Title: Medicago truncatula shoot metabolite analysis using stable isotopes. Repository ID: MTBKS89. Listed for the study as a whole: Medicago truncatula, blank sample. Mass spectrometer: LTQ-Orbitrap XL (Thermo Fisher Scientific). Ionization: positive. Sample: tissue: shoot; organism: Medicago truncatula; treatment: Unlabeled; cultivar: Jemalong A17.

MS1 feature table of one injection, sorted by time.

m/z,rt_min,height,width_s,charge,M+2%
209.118,20.06,1.0e5,12,-,-
384.187,20.09,6.1e5,8,1,-
367.160,20.09,2.7e5,10,1,-
389.142,20.09,2.3e5,10,1,-
339.119,20.09,2.2e5,8,-,-
249.061,20.09,1.8e5,14,-,-
337.140,20.09,1.7e5,10,-,-
412.218,20.09,1.3e5,10,-,-
415.148,20.09,1.0e5,10,-,-
417.176,20.12,4.1e5,12,1,-
228.065,20.12,4.0e5,8,2,-
309.119,20.12,2.9e5,8,-,-
439.158,20.12,2.9e5,8,1,-
237.070,20.12,2.2e5,12,2,-
248.579,20.12,1.9e5,8,2,-
501.129,20.12,1.5e5,8,-,-
405.174,20.12,1.4e5,8,-,-
462.234,20.12,1.0e5,8,-,-
457.169,20.16,4.5e5,16,1,-
452.213,20.16,3.8e5,16,1,-
538.287,20.16,2.9e5,8,1,-
624.287,20.16,2.0e5,10,-,-
365.135,20.16,1.9e5,10,-,-
667.262,20.16,1.8e5,10,-,-
151.112,20.16,1.7e5,17,-,-
480.245,20.16,1.2e5,16,1,-
577.319,20.16,1.1e5,8,2,-
437.145,20.19,4.6e5,10,1,-
508.240,20.19,1.2e5,10,-,-
705.276,20.19,1.1e5,6,-,-
245.186,20.22,5.3e5,7,1,-
456.245,20.22,4.2e5,7,1,-
289.082,20.22,3.5e5,13,1,-
536.198,20.22,2.3e5,7,-,-
484.276,20.22,1.9e5,7,-,-
461.200,20.22,1.3e5,7,-,-
334.140,20.22,1.2e5,7,-,-
439.218,20.22,1.2e5,7,-,-
404.229,20.25,4.4e5,19,1,-
681.278,20.25,3.7e5,7,1,-
613.179,20.25,2.3e5,7,1,-
352.151,20.25,2.2e5,11,1,-
261.087,20.25,2.1e5,11,1,-
316.140,20.25,1.8e5,7,-,-
409.111,20.25,1.6e5,9,-,-
189.128,20.25,1.5e5,7,-,-
209.157,20.25,1.2e5,7,-,-
232.118,20.25,1.0e5,7,-,-
420.764,20.28,6.9e5,7,2,-
799.410,20.28,5.9e5,7,1,-
408.191,20.28,5.2e5,7,2,-
712.330,20.28,4.3e5,7,1,-
695.304,20.28,4.1e5,9,1,-
717.286,20.28,3.4e5,7,1,-
223.091,20.28,3.1e5,9,2,-
214.086,20.28,3.0e5,7,2,-
367.129,20.28,2.4e5,7,2,-
473.170,20.28,2.3e5,11,1,-
777.428,20.28,2.1e5,7,-,-
371.207,20.28,1.7e5,7,-,-
324.119,20.28,1.5e5,11,1,-
640.263,20.28,1.3e5,7,-,-
433.182,20.28,1.2e5,7,-,-
840.521,20.28,1.2e5,7,-,-
167.143,20.28,1.1e5,7,-,-
191.143,20.28,1.1e5,9,-,-
728.372,20.31,3.1e5,7,1,-
345.145,20.31,2.8e5,7,1,-
733.327,20.31,2.2e5,7,1,-
375.150,20.31,1.9e5,7,-,-
408.214,20.31,1.8e5,9,-,-
380.182,20.31,1.4e5,9,1,-
459.185,20.31,1.3e5,13,1,-
454.229,20.34,5.8e5,13,1,-
201.558,20.34,2.6e5,11,2,-
792.439,20.34,2.2e5,9,1,-
368.192,20.34,2.0e5,9,-,-
305.124,20.34,1.9e5,11,-,-
231.050,20.34,1.7e5,13,-,-
669.167,20.34,1.3e5,7,-,-
662.288,20.34,1.1e5,7,-,-
407.183,20.34,1.1e5,17,2,-
726.356,20.37,3.8e5,7,1,-
773.397,20.37,2.9e5,8,-,-
693.288,20.37,2.0e5,9,1,-
731.311,20.37,2.0e5,7,-,-
471.155,20.37,2.0e5,9,-,-
390.213,20.37,1.8e5,9,-,-
415.148,20.37,1.8e5,11,1,-
408.224,20.37,1.6e5,7,-,-
345.155,20.37,1.0e5,7,-,-
233.591,20.40,4.2e5,9,2,-
107.086,20.40,1.9e5,9,-,-
213.078,20.40,1.5e5,9,2,-
222.083,20.40,1.3e5,9,-,-
607.130,20.40,1.1e5,8,-,-
137.096,20.40,1.1e5,9,-,-
538.287,20.43,4.8e5,8,1,-
476.177,20.43,3.1e5,10,1,-
417.176,20.43,2.0e5,8,-,-
417.119,20.43,1.7e5,10,-,-
543.242,20.43,1.3e5,8,-,-
351.156,20.43,1.2e5,8,-,-
457.169,20.43,1.0e5,8,-,-
439.218,20.47,1.6e5,14,1,-
455.249,20.47,1.5e5,8,-,-
329.135,20.47,1.3e5,8,-,-
224.092,20.50,3.9e5,10,1,-
193.537,20.50,2.4e5,10,-,-
361.140,20.50,2.2e5,8,1,-
348.148,20.50,1.2e5,10,-,-
322.177,20.50,1.1e5,8,-,-
613.179,20.50,1.0e5,10,-,-
806.330,20.53,2.7e5,8,1,-
379.101,20.53,2.4e5,10,1,-
195.065,20.53,2.3e5,8,-,-
357.119,20.53,1.8e5,8,-,-
789.304,20.53,1.3e5,8,1,-
369.191,20.57,2.1e5,17,1,-
432.281,20.57,1.1e5,9,-,-
227.128,20.57,1.0e5,11,-,-
289.071,20.60,4.7e5,9,1,-
451.124,20.60,3.1e5,9,1,-
510.255,20.60,2.1e5,9,1,-
473.106,20.60,1.7e5,9,-,-
441.103,20.60,1.3e5,9,-,-
323.161,20.60,1.1e5,9,-,-
697.273,20.64,3.7e5,15,1,8
365.135,20.64,2.5e5,9,-,-
404.156,20.64,2.0e5,11,-,-
593.151,20.64,1.4e5,11,-,-
209.154,20.68,4.8e5,9,1,-
227.164,20.68,3.7e5,9,1,-
551.188,20.68,3.4e5,9,-,-
371.207,20.68,2.5e5,9,-,-
234.599,20.68,2.5e5,9,2,-
374.145,20.68,2.3e5,11,-,-
214.086,20.68,1.7e5,9,-,-
605.283,20.68,1.7e5,11,1,-
560.225,20.68,1.6e5,11,1,-
389.218,20.68,1.6e5,9,-,-
473.170,20.68,1.2e5,9,-,-
713.304,20.68,1.1e5,9,1,-
489.198,20.72,4.3e5,11,1,15
345.116,20.72,2.3e5,11,-,-
565.156,20.72,2.2e5,9,-,-
524.214,20.72,1.2e5,9,-,-
351.119,20.72,1.2e5,9,-,-
513.195,20.75,4.5e5,9,1,-
455.192,20.75,2.0e5,9,-,-
265.084,20.75,1.9e5,9,-,-
536.271,20.75,1.5e5,9,1,-
191.143,20.75,1.4e5,15,1,30
665.283,20.75,1.2e5,9,-,-
381.130,20.75,1.0e5,9,-,-
529.161,20.75,9.9e4,9,-,-
406.208,20.79,6.1e5,8,1,-
209.118,20.79,3.3e5,8,-,-
434.167,20.79,2.9e5,8,1,-
392.229,20.79,2.3e5,11,1,-
411.163,20.79,2.0e5,8,-,-
434.239,20.79,1.3e5,8,-,-
490.156,20.79,1.2e5,8,-,-
473.203,20.79,1.1e5,15,1,-
375.127,20.83,5.2e5,8,1,-
491.178,20.83,3.2e5,8,1,-
353.145,20.83,3.0e5,8,-,-
177.112,20.83,2.2e5,8,-,-
216.563,20.83,1.8e5,8,-,-
381.176,20.83,1.0e5,11,1,-
437.098,20.83,9.6e4,8,-,-
456.214,20.86,5.1e5,9,1,-
444.245,20.86,3.3e5,9,-,-
348.148,20.86,3.0e5,9,1,-
593.151,20.86,2.4e5,15,1,-
574.204,20.86,2.3e5,9,-,-
827.347,20.86,1.6e5,13,1,-
492.245,20.86,1.3e5,9,-,-
238.202,20.86,1.1e5,34,1,-
427.218,20.86,1.1e5,9,-,-
464.214,20.86,9.8e4,11,-,-
368.219,20.89,1.7e5,9,-,-
323.161,20.89,1.2e5,9,-,-
387.202,20.93,6.5e5,9,1,-
417.174,20.93,4.0e5,9,1,-
440.250,20.93,3.2e5,9,1,-
119.107,20.93,2.8e5,7,-,-
377.181,20.93,2.6e5,9,-,-
249.061,20.93,2.5e5,11,-,-
225.149,20.93,2.2e5,9,-,-
432.260,20.93,2.0e5,9,1,-
412.219,20.93,2.0e5,11,-,-
409.184,20.93,1.8e5,9,-,-
129.128,20.93,1.4e5,11,-,-
739.209,20.93,1.2e5,9,1,-
548.189,20.93,1.2e5,9,-,-
217.073,20.93,1.2e5,9,-,-
420.224,20.93,1.0e5,11,-,-
492.209,20.97,1.1e5,9,-,-
452.214,21.00,4.6e5,8,1,-
